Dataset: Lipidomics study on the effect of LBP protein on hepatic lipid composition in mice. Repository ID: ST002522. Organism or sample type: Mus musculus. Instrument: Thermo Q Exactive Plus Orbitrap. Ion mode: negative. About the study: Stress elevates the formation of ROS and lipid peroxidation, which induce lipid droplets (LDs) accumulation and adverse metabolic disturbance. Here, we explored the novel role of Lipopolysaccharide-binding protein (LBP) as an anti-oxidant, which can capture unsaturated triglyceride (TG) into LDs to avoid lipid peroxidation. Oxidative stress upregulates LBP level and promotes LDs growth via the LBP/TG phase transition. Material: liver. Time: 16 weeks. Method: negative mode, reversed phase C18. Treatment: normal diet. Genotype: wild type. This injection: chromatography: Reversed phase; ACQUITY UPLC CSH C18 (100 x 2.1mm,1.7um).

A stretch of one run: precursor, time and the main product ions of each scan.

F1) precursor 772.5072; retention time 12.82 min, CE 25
126.9032	100

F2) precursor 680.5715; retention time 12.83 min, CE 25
87.6525	100
343.1271	89
144.8974	86
466.5610	83

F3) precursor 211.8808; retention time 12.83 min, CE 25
126.9031	100
211.8805	21

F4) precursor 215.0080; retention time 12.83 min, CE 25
215.0078	100
214.9580	1
215.0558	1
215.0470	1
215.1266	1

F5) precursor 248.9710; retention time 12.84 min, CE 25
112.9838	100
248.9713	69
180.9109	9
136.9082	3

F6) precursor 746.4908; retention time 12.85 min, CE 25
126.9031	100
700.4792	8

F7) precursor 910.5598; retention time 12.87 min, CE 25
126.9031	100
110.9374	3
112.9839	2
324.2774	2

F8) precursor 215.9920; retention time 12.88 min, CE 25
215.9914	100
144.0072	2

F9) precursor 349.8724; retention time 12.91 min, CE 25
349.8721	100
126.9030	12
265.1453	3
168.0439	1
116.9543	1
129.1594	1

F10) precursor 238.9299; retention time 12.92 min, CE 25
102.9550	100
126.9034	24
195.1365	9
112.9836	8
171.0093	4
195.1002	3
223.0267	3
96.9583	3
168.0381	3
233.8316	3
151.1113	3

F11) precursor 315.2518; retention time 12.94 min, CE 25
315.2517	100
112.9837	5
178.8950	5
246.9432	4
246.8840	4
126.9029	3
178.9560	3
144.8967	3
182.1111	2
137.1644	2
134.9129	2

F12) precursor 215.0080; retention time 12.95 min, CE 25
215.0078	100
214.9579	1
215.0558	1
215.1266	1

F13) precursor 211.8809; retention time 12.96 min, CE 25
126.9031	100
211.8807	23

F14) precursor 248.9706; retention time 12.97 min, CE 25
112.9838	100
248.9712	96
180.9106	9
136.9083	3

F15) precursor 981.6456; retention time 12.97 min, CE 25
112.9838	100
785.6530	15
180.9716	10
278.7652	5
530.7028	4
80.8848	4
95.8968	4
170.8016	4

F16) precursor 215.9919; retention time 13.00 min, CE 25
215.9916	100
144.0072	2

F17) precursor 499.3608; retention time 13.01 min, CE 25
125.0957	100
255.2312	92
187.0947	54
261.1316	51
243.1218	43
499.3607	36
158.9767	24
294.8858	15
174.9545	12
110.9289	12
89.1269	10
96.9100	9
495.7603	9
152.9257	9

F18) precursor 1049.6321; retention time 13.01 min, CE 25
112.9838	100
180.9712	9
248.9582	8
768.5169	6
110.9248	5
120.1402	5
822.4179	5
198.2159	5

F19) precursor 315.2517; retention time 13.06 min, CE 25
315.2518	100
112.9836	5
246.9442	4
178.9548	3
178.8968	2
246.8839	2
110.9347	2
87.9285	2

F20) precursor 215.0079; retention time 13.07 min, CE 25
215.0078	100
215.0568	1
215.0467	1
214.9690	1

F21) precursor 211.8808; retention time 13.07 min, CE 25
126.9032	100
211.8808	25

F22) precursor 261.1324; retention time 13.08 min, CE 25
187.0958	100
261.1324	51
125.0952	45
126.9029	28
214.9247	8
159.0634	5
110.9997	5

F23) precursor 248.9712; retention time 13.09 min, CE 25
248.9713	100
112.9838	93
180.9107	8
136.9080	3

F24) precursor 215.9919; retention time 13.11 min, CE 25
215.9913	100
144.0072	3

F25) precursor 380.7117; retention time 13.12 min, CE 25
126.9032	100
380.7104	61
244.8857	13
301.5476	12
227.4612	12
98.2656	9
227.4843	8
130.7638	6
95.8204	6
89.7038	6

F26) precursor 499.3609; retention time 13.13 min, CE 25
255.2312	100
125.0952	89
499.3619	54
261.1325	50
187.0963	47
158.9768	38
294.8836	33
226.9638	28
243.1216	26
126.9033	19
174.9538	19
146.9370	11
379.8947	10

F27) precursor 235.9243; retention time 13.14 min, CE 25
103.9184	100
168.0264	63
87.9233	35
146.9367	32
190.9267	24
226.9994	22
123.9449	21
126.1983	13
121.1913	13
215.3647	12
78.6549	11
187.4874	11
170.5884	11
97.2243	11

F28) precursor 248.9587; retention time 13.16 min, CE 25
112.9838	100
180.9107	9
136.9081	2

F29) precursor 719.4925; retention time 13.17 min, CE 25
126.9032	100
242.9409	23
174.9538	16
310.9299	12
378.9149	7
112.9843	6
589.3018	4
474.8351	4
542.4037	4

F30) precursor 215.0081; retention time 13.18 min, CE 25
215.0079	100
215.0571	1
214.9592	1
215.0467	1
215.1268	1
